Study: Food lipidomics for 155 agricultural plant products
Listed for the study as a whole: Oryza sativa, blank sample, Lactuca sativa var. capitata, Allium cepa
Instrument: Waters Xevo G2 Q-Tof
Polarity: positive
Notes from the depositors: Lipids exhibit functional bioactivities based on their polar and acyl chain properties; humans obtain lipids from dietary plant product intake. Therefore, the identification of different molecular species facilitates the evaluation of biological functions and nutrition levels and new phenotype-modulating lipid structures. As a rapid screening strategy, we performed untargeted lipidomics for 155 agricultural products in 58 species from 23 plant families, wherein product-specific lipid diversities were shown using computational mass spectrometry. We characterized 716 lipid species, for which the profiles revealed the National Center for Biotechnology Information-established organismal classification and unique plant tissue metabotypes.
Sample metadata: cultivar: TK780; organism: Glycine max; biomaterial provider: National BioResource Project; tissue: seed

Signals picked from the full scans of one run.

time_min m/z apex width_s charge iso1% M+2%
10.03 962.817 8.1e3 12 - - -
10.09 944.859 5.7e4 10 1 63 21
10.09 880.831 7.8e3 8 1 68 -
10.09 994.884 2.7e3 5 - - -
10.12 987.830 3.8e3 6 - - -
10.16 906.844 3.2e5 10 1 62 21
10.16 982.875 1.7e5 8 1 70 27
10.16 947.870 1.4e4 10 1 63 -
10.16 1024.912 4.8e3 8 1 43 -
10.19 898.775 4.6e3 44 - - -
10.19 1011.908 3.1e3 16 1 101 37
10.23 970.875 1.4e5 8 1 70 24
10.23 1011.897 4.0e3 10 1 79 29
10.26 937.814 9.0e3 12 1 73 -
10.26 953.791 3.4e3 8 - - -
10.26 1048.939 3.2e3 12 1 62 39
10.29 932.859 7.2e5 10 1 64 22
10.36 958.874 5.8e5 10 1 67 23
10.36 999.900 1.8e4 10 1 80 31
10.36 979.804 3.5e3 10 1 50 30
10.39 920.858 1.4e4 9 1 61 21
10.39 963.831 1.1e4 10 1 73 -
10.39 1074.960 2.5e3 11 - - -
10.42 996.888 1.6e4 7 1 70 -
10.47 989.849 1.0e4 9 1 72 26
10.47 1005.819 3.9e3 9 - - -
10.50 984.888 3.8e5 9 1 69 25
10.50 1025.913 1.3e4 9 1 81 38
10.50 1054.924 2.5e3 7 - - -
10.53 946.873 9.4e4 9 1 64 23
10.56 951.830 3.4e3 9 - - -
10.59 972.889 7.8e4 8 1 68 27
10.59 908.859 6.8e3 8 1 37 -
10.59 977.844 4.3e3 8 - - -
10.64 934.875 2.0e5 8 1 67 23
10.64 940.831 4.2e3 8 - - -
10.64 955.802 2.6e3 8 - - -
10.67 1010.906 1.4e4 8 1 63 26
10.70 896.766 4.5e3 31 - - -
10.72 998.906 3.3e4 9 1 74 26
10.75 960.891 3.7e5 11 1 68 24
10.75 1001.917 1.6e4 11 1 75 26
10.75 965.845 1.1e4 11 1 62 -
10.85 986.907 2.2e5 7 1 72 28
10.85 1027.932 9.1e3 9 - - -
10.87 991.865 8.3e3 11 1 84 22
10.87 1007.839 3.2e3 9 1 69 -
10.87 1029.949 2.7e3 8 1 76 -
10.91 948.893 2.2e4 8 1 69 22
11.00 1012.922 3.0e4 7 1 73 27
11.04 974.906 3.7e4 11 1 71 28
11.04 979.864 2.9e3 10 1 77 -
11.11 1000.922 1.8e4 8 1 75 25
11.16 1003.931 5.9e3 9 1 88 -
11.18 962.906 8.9e4 9 1 69 25
11.18 967.859 5.8e3 9 1 69 24
11.26 994.879 4.4e3 9 1 40 -
11.29 988.923 9.3e4 11 1 72 26
11.30 1030.953 4.5e3 11 - - -
11.32 1009.853 2.9e3 11 1 76 38
11.33 993.881 6.9e3 10 - - -
11.33 1029.949 5.5e3 13 - - -
11.41 1014.938 1.7e4 8 1 67 28
11.48 976.922 9.5e3 8 1 72 24
11.49 898.787 3.1e3 22 - - -
11.52 228.196 2.5e3 26 - - -
11.54 898.779 6.0e3 4 1 54 -
11.54 896.765 5.0e3 5 - - -
11.54 872.763 3.6e3 2 1 70 -
11.54 874.777 2.9e3 3 1 68 -
11.56 1002.938 9.1e3 10 - - -
11.61 1003.940 6.2e3 11 - - -
11.63 279.158 2.7e3 16 - - -
11.69 391.283 9.7e3 136 1 29 -
11.77 897.772 2.7e3 3 - - -
11.80 991.941 1.0e4 9 1 35 11
11.81 992.936 3.5e3 4 - - -
11.83 990.938 1.4e4 9 - - -
11.90 898.793 3.2e3 3 - - -
11.91 1016.953 9.7e3 11 - - -
11.93 1017.957 6.8e3 11 1 40 14
11.99 898.780 4.0e3 9 1 45 -
11.99 900.796 3.0e3 7 1 54 -
11.99 874.783 2.6e3 3 1 44 -
12.00 1195.120 8.4e3 8 1 94 40
12.04 419.318 4.1e3 3 - - -
12.08 392.287 2.5e3 8 - - -
12.19 228.199 2.5e3 4 - - -
12.23 392.284 3.0e3 5 - - -
12.29 121.123 3.0e3 61 - - -
12.33 392.287 3.0e3 7 1 15 -
12.36 896.766 2.6e3 8 1 70 -
12.37 392.290 2.7e3 1 - - -
12.45 149.932 2.6e3 58 - - -
12.46 898.775 3.4e3 2 - - -
12.46 900.788 3.1e3 1 - - -
12.46 897.767 2.6e3 2 - - -
12.51 419.314 5.2e3 121 - - -
12.52 392.286 3.1e3 16 - - -
12.56 170.129 3.1e3 145 - - -
13.20 144.983 1.2e4 39 - - -
13.25 146.981 5.6e3 35 - - -
13.50 227.128 2.6e3 17 1 20 -
13.68 227.129 2.6e3 20 - - -
14.25 227.126 3.1e3 4 - - -
14.43 227.125 2.8e3 3 - - -
